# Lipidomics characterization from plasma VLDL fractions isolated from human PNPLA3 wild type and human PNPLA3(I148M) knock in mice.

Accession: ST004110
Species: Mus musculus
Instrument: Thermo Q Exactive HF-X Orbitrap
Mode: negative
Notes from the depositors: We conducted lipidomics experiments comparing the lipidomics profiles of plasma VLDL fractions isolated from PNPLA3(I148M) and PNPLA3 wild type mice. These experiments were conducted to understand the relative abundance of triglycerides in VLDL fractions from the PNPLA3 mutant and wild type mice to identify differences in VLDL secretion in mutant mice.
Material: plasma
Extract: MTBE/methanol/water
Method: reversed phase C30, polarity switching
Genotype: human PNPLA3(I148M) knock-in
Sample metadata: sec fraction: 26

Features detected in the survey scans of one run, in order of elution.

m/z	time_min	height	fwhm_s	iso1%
552.943	12.65	1.5e5	65	-
314.109	12.65	7.5e4	10	-
590.898	12.65	7.4e4	17	-
213.145	12.65	7.3e4	8	-
230.041	12.65	6.6e4	10	-
920.566	12.66	2.6e5	9	55
337.906	12.66	1.5e5	10	-
582.909	12.66	1.4e5	21	-
296.982	12.66	9.6e4	8	-
311.169	12.66	7.5e4	31	-
571.893	12.66	6.7e4	6	-
358.899	12.68	2.8e5	12	-
312.911	12.68	2.7e5	7	-
606.849	12.68	2.6e5	20	-
562.875	12.68	1.9e5	6	-
350.868	12.68	1.6e5	5	-
314.909	12.68	7.3e4	12	-
864.578	12.71	1.7e5	11	64
249.120	12.71	8.3e4	9	-
209.154	12.74	1.5e5	15	-
218.078	12.74	1.5e5	8	-
803.151	12.74	1.1e5	3	-
649.553	12.74	9.5e4	32	-
357.153	12.74	8.7e4	41	-
471.943	12.74	8.6e4	16	-
555.499	12.74	8.5e4	29	-
488.949	12.74	7.3e4	11	-
543.028	12.74	7.2e4	5	-
244.114	12.75	2.9e5	32	-
236.930	12.75	1.5e5	7	-
1007.533	12.75	1.3e5	12	-
530.934	12.75	1.0e5	16	-
231.110	12.75	9.6e4	28	-
232.932	12.75	8.5e4	19	-
235.933	12.75	8.2e4	10	-
235.919	12.75	7.8e4	11	-
422.937	12.75	7.8e4	17	-
885.575	12.76	2.5e5	12	60
200.897	12.76	2.4e5	11	-
224.967	12.76	1.6e5	17	-
916.543	12.76	1.2e5	11	-
469.946	12.76	1.1e5	15	-
507.901	12.76	8.4e4	24	-
576.817	12.76	8.2e4	11	-
932.520	12.78	2.1e5	12	66
688.959	12.78	1.9e5	48	-
819.552	12.78	1.1e5	15	-
229.037	12.78	1.0e5	6	-
301.115	12.78	9.8e4	33	-
303.132	12.78	8.9e4	10	-
860.523	12.78	7.6e4	8	-
749.582	12.79	1.8e5	10	-
436.978	12.79	7.2e4	10	-
909.552	12.81	2.8e5	9	58
953.562	12.81	1.1e5	15	-
1006.524	12.81	1.1e5	22	-
230.097	12.81	1.1e5	13	-
474.933	12.81	9.6e4	29	-
304.127	12.81	9.1e4	12	-
496.850	12.81	8.0e4	19	-
375.164	12.81	7.0e4	14	-
802.127	12.82	1.4e5	6	-
1000.506	12.82	1.0e5	13	-
726.646	12.84	1.9e5	26	-
248.730	12.84	1.1e5	23	-
249.214	12.84	1.0e5	16	-
329.158	12.84	9.9e4	27	-
434.981	12.84	9.8e4	16	-
886.527	12.84	8.3e4	7	-
483.962	12.84	7.3e4	13	-
521.916	12.84	6.7e4	21	-
467.448	12.85	9.0e4	14	-
428.964	12.85	7.2e4	14	-
454.901	12.85	7.0e4	16	-
258.121	12.85	7.0e4	8	-
216.118	12.87	1.1e5	33	-
315.082	12.87	8.6e4	40	-
399.150	12.87	7.2e4	7	-
269.140	12.87	6.6e4	12	-
878.593	12.88	2.0e5	14	-
897.568	12.88	1.5e5	13	-
207.144	12.88	8.3e4	12	-
207.150	12.88	7.4e4	11	-
829.628	12.90	7.3e4	10	-
249.002	12.91	2.4e5	14	-
208.072	12.91	1.3e5	60	-
624.859	12.91	1.3e5	8	-
772.959	12.91	1.2e5	36	-
964.552	12.91	1.0e5	9	-
248.829	12.91	1.0e5	41	-
331.113	12.91	9.6e4	52	-
250.161	12.91	8.2e4	9	-
247.794	12.91	7.0e4	14	-
249.014	12.91	7.0e4	9	-
896.565	12.93	2.9e5	10	-
879.596	12.93	9.6e4	7	-
548.948	12.93	7.7e4	6	-
834.567	12.94	2.1e5	12	57
654.826	12.94	1.7e5	109	-
413.091	12.94	1.0e5	16	-
554.939	12.94	8.6e4	34	-
249.964	12.96	1.2e5	7	-
327.093	12.96	6.6e4	16	-
362.876	12.97	8.2e4	37	-
262.075	12.97	6.7e4	5	-
316.948	12.98	1.5e5	11	-
357.064	12.98	1.1e5	11	-
237.076	12.98	7.4e4	11	-
280.090	13.00	8.3e4	8	-
384.936	13.02	1.7e5	11	-
396.892	13.02	1.7e5	13	-
634.881	13.02	1.0e5	13	-
838.949	13.02	9.2e4	5	-
485.162	13.02	7.3e4	12	-
296.982	13.03	1.5e5	13	-
642.808	13.03	9.5e4	46	-
398.887	13.03	8.3e4	6	-
446.907	13.05	1.0e5	8	-
331.973	13.05	7.8e4	9	-
248.949	13.06	2.3e5	16	-
378.919	13.06	1.3e5	11	-
212.911	13.06	8.4e4	7	-
231.048	13.06	6.8e4	11	-
600.920	13.06	6.7e4	18	-
249.964	13.07	1.3e5	7	-
339.905	13.07	7.9e4	12	-
562.874	13.09	1.6e5	8	-
245.989	13.09	8.6e4	40	-
400.109	13.09	7.7e4	34	-
262.990	13.09	7.4e4	9	-
248.939	13.10	2.5e5	5	-
840.578	13.12	2.2e5	10	70
1001.569	13.12	1.5e5	10	-
238.008	13.12	7.9e4	18	-
933.581	13.13	2.4e5	14	-
257.125	13.13	7.6e4	4	-
737.583	13.15	2.4e5	11	-
506.872	13.15	1.6e5	13	-
880.617	13.15	1.5e5	12	51
527.467	13.15	1.3e5	14	-
427.156	13.15	1.0e5	25	-
632.884	13.15	9.9e4	20	-
566.893	13.15	9.1e4	11	-
236.106	13.15	8.1e4	33	-
471.147	13.15	7.4e4	6	-
456.898	13.16	1.8e5	15	-
556.871	13.16	1.6e5	12	-
480.961	13.16	1.4e5	10	-
494.853	13.16	1.2e5	15	-
294.179	13.16	1.0e5	12	-
221.639	13.16	9.3e4	7	-
508.869	13.16	8.4e4	13	-
375.152	13.16	8.2e4	5	-
553.880	13.16	8.1e4	5	-
249.120	13.16	7.9e4	20	-
454.901	13.16	7.8e4	9	-
434.981	13.16	7.3e4	13	-
554.874	13.18	3.1e5	12	-
482.958	13.18	2.9e5	13	31
793.631	13.18	2.3e5	12	47
927.564	13.18	1.6e5	6	-
1021.526	13.18	1.4e5	8	51
472.911	13.18	1.4e5	11	-
934.585	13.18	1.2e5	15	-
590.832	13.18	1.0e5	10	-
230.097	13.18	9.2e4	11	-
397.369	13.18	9.1e4	62	-
564.896	13.18	7.9e4	6	-
540.835	13.18	7.5e4	16	-
543.027	13.18	6.7e4	16	-
514.922	13.19	1.8e5	11	-
221.388	13.19	1.8e5	7	-
508.894	13.19	1.7e5	11	-
787.578	13.19	1.7e5	10	-
548.883	13.19	1.5e5	12	-
221.394	13.19	1.2e5	7	-
738.589	13.19	1.1e5	12	-
534.867	13.19	9.2e4	17	-
474.933	13.19	8.9e4	11	-
248.831	13.19	8.5e4	27	-
385.135	13.19	7.5e4	32	-
798.033	13.19	7.5e4	7	-
538.839	13.19	7.4e4	7	-
469.946	13.19	7.2e4	12	-
500.907	13.20	2.4e5	11	-
458.895	13.20	2.2e5	11	-
690.956	13.20	1.5e5	13	-
522.910	13.20	1.4e5	14	-
499.436	13.20	1.2e5	11	-
471.943	13.20	1.0e5	13	-
795.594	13.20	1.0e5	5	-
503.907	13.20	9.9e4	14	-
574.819	13.20	9.2e4	13	-
530.934	13.20	9.0e4	16	-
219.098	13.20	8.9e4	19	-
911.578	13.20	8.5e4	10	-
948.605	13.20	8.5e4	9	-
422.937	13.20	7.7e4	5	-
428.964	13.20	7.6e4	12	-
239.067	13.20	7.1e4	4	-
486.952	13.22	1.9e5	11	-
542.855	13.22	1.8e5	11	-
572.822	13.22	1.1e5	12	-
249.214	13.22	1.0e5	10	-
532.932	13.22	9.5e4	10	-
315.103	13.22	8.9e4	18	-
852.965	13.22	8.5e4	11	-
315.082	13.22	8.5e4	65	-
474.908	13.22	8.1e4	14	-
701.585	13.22	7.9e4	48	-
345.983	13.22	7.5e4	18	-
538.927	13.23	2.1e5	19	-
731.624	13.23	7.8e4	13	-
424.934	13.23	7.7e4	12	-
496.850	13.23	7.4e4	8	-
249.002	13.25	2.9e5	14	-
790.563	13.25	2.6e5	11	55
248.949	13.25	2.1e5	8	-
602.854	13.25	1.3e5	21	-
555.499	13.25	8.3e4	16	-
829.535	13.25	7.9e4	5	-
964.553	13.25	7.6e4	8	-
399.150	13.25	7.0e4	11	-
329.158	13.25	6.7e4	20	-
896.565	13.26	2.4e5	13	56
608.846	13.26	2.0e5	107	-
325.184	13.26	8.5e4	32	-
207.145	13.26	7.5e4	9	-
536.929	13.28	2.4e5	34	-
862.598	13.28	2.2e5	11	61
248.827	13.28	1.0e5	22	-
658.820	13.28	8.7e4	31	-
341.108	13.28	7.5e4	9	-
356.119	13.28	6.6e4	5	-
224.961	13.29	1.2e5	18	-
357.078	13.29	8.4e4	8	-
200.919	13.29	7.5e4	17	-
398.887	13.31	7.8e4	11	-
249.009	13.35	1.8e5	11	-
249.964	13.35	1.6e5	9	-
346.998	13.35	6.7e4	6	-
248.730	13.38	1.5e5	20	-
352.854	13.38	1.3e5	8	-
314.910	13.38	1.1e5	10	-
348.859	13.38	6.9e4	7	-
817.581	13.39	1.6e5	11	-
350.868	13.41	2.3e5	10	-
622.862	13.41	2.3e5	133	-
238.008	13.41	1.1e5	13	-
225.897	13.41	1.0e5	17	-
249.118	13.41	8.9e4	22	-
576.882	13.41	8.8e4	56	-
384.084	13.41	7.4e4	16	-
248.932	13.44	1.1e5	11	-
756.946	13.44	7.9e4	32	-
209.154	13.44	7.5e4	5	-
278.111	13.46	9.1e4	35	-
249.964	13.47	1.5e5	15	-
357.064	13.47	1.4e5	44	-
640.811	13.47	1.1e5	13	-
248.827	13.47	8.5e4	10	-
358.086	13.47	7.5e4	13	-
708.547	13.48	2.0e5	7	-
777.541	13.48	9.6e4	7	-
247.794	13.48	9.4e4	27	-
202.918	13.48	7.7e4	53	-
304.914	13.50	7.8e4	15	-
285.909	13.52	8.2e4	9	-
600.919	13.52	7.8e4	10	-
248.945	13.53	2.7e5	25	-
249.219	13.53	6.8e4	7	-
216.118	13.53	6.7e4	5	-
280.940	13.55	3.0e5	34	-
237.076	13.55	8.1e4	39	-
772.959	13.55	7.1e4	13	-
399.150	13.55	7.0e4	8	-
378.919	13.59	1.5e5	40	-
257.939	13.59	1.5e5	48	-
294.954	13.59	9.0e4	27	-
311.169	13.62	6.6e4	21	-
838.949	13.63	1.2e5	32	-
452.923	13.63	9.7e4	36	-
249.964	13.65	1.4e5	11	-
879.597	13.65	8.6e4	10	-
200.919	13.65	8.3e4	39	-
843.595	13.65	7.1e4	5	-
786.567	13.66	1.3e5	12	65
262.990	13.66	9.4e4	34	-
548.949	13.66	7.8e4	7	-
236.106	13.66	7.0e4	9	-
384.949	13.66	6.9e4	14	-
224.961	13.69	1.4e5	14	-
842.592	13.69	1.1e5	14	-
249.118	13.69	9.7e4	24	-
844.950	13.69	6.5e4	10	-
304.914	13.71	9.0e4	14	-
259.936	13.71	6.9e4	7	-
339.905	13.72	1.1e5	21	-
248.831	13.72	9.7e4	21	-
884.565	13.72	7.5e4	7	-
285.909	13.72	7.0e4	19	-
446.907	13.74	1.1e5	36	-
400.109	13.75	8.6e4	4	-
638.813	13.75	7.7e4	50	-
358.087	13.75	7.5e4	10	-
856.600	13.75	6.9e4	7	-
384.936	13.77	2.9e5	37	-
316.948	13.77	2.5e5	29	-
346.997	13.77	9.8e4	21	-
292.090	13.77	6.8e4	14	-
350.867	13.78	2.4e5	5	-
582.511	13.78	1.1e5	8	-
315.104	13.78	7.1e4	17	-
702.509	13.78	6.7e4	14	-
825.635	13.80	1.0e5	4	-
634.881	13.80	9.4e4	15	-
840.607	13.80	8.8e4	11	-
232.932	13.80	6.9e4	13	-
864.614	13.80	6.8e4	12	-
757.648	13.81	1.9e5	14	47
248.941	13.83	2.9e5	17	-
296.982	13.83	2.3e5	42	-
249.009	13.83	1.3e5	4	-
249.964	13.84	1.4e5	14	-
663.570	13.86	2.7e5	17	50
904.609	13.86	2.7e5	8	57
331.973	13.86	1.2e5	32	-
514.894	13.86	1.1e5	26	-
429.136	13.86	7.2e4	13	-
248.949	13.87	2.4e5	31	-
311.169	13.87	1.0e5	8	-
413.091	13.87	8.9e4	23	-
203.060	13.87	7.1e4	7	-
384.084	13.87	6.9e4	5	-
610.843	13.89	1.1e5	87	-
719.588	13.89	8.2e4	38	-
620.865	13.90	3.0e5	244	-
231.110	13.90	7.6e4	14	-
961.606	13.92	8.8e4	6	-
249.214	13.92	8.5e4	14	-
735.583	13.92	8.4e4	47	-
314.109	13.92	7.5e4	27	-
224.964	13.93	1.4e5	16	-
231.049	13.93	8.9e4	27	-
548.949	13.93	7.4e4	26	-
383.119	13.93	7.3e4	8	-
1014.568	13.95	1.5e5	12	51
249.964	13.95	1.2e5	8	-
868.565	13.95	1.1e5	9	-
248.829	13.95	1.1e5	78	-
219.648	13.95	9.3e4	11	-
1082.556	13.95	8.5e4	5	-
573.891	13.95	7.4e4	21	-
219.905	13.95	6.7e4	6	-
248.940	13.96	2.8e5	11	-
566.893	13.96	6.8e4	16	-
576.882	13.98	1.0e5	36	-
249.120	13.98	8.8e4	6	-
846.549	13.99	1.8e5	8	-
262.990	13.99	7.5e4	9	-
658.820	13.99	6.9e4	12	-
724.531	14.00	2.5e5	9	-
350.868	14.00	2.2e5	6	-
698.515	14.00	1.9e5	8	58
636.878	14.00	6.8e4	8	-
273.121	14.00	6.8e4	7	-
562.875	14.02	2.4e5	16	-
312.911	14.02	2.2e5	18	-
299.919	14.02	2.2e5	13	-
212.979	14.02	2.1e5	68	-
814.601	14.02	1.7e5	52	55
236.930	14.02	1.4e5	22	-
336.859	14.02	1.3e5	6	-
314.909	14.02	1.1e5	27	-
258.916	14.02	1.1e5	17	-
247.983	14.02	6.9e4	11	-
485.162	14.02	6.7e4	9	-
701.586	14.03	9.3e4	13	-
530.935	14.03	7.2e4	7	-
341.108	14.03	6.8e4	10	-
540.835	14.03	6.5e4	9	-
899.569	14.05	1.4e5	5	-
294.179	14.05	9.1e4	8	-
474.908	14.05	8.4e4	14	-
710.651	14.05	8.4e4	12	-
852.966	14.05	7.0e4	12	-
224.960	14.06	1.2e5	12	-
372.127	14.06	9.6e4	78	-
504.878	14.06	9.2e4	50	-
503.907	14.06	8.2e4	32	-
955.576	14.06	7.2e4	8	-
575.888	14.06	6.8e4	12	-
794.549	14.08	2.5e5	10	-
550.881	14.08	2.4e5	21	-
554.874	14.08	2.4e5	50	-
770.962	14.08	2.0e5	43	-
1008.543	14.08	1.4e5	15	-
844.948	14.08	1.2e5	16	-
1002.523	14.08	9.3e4	11	-
918.558	14.08	9.0e4	11	67
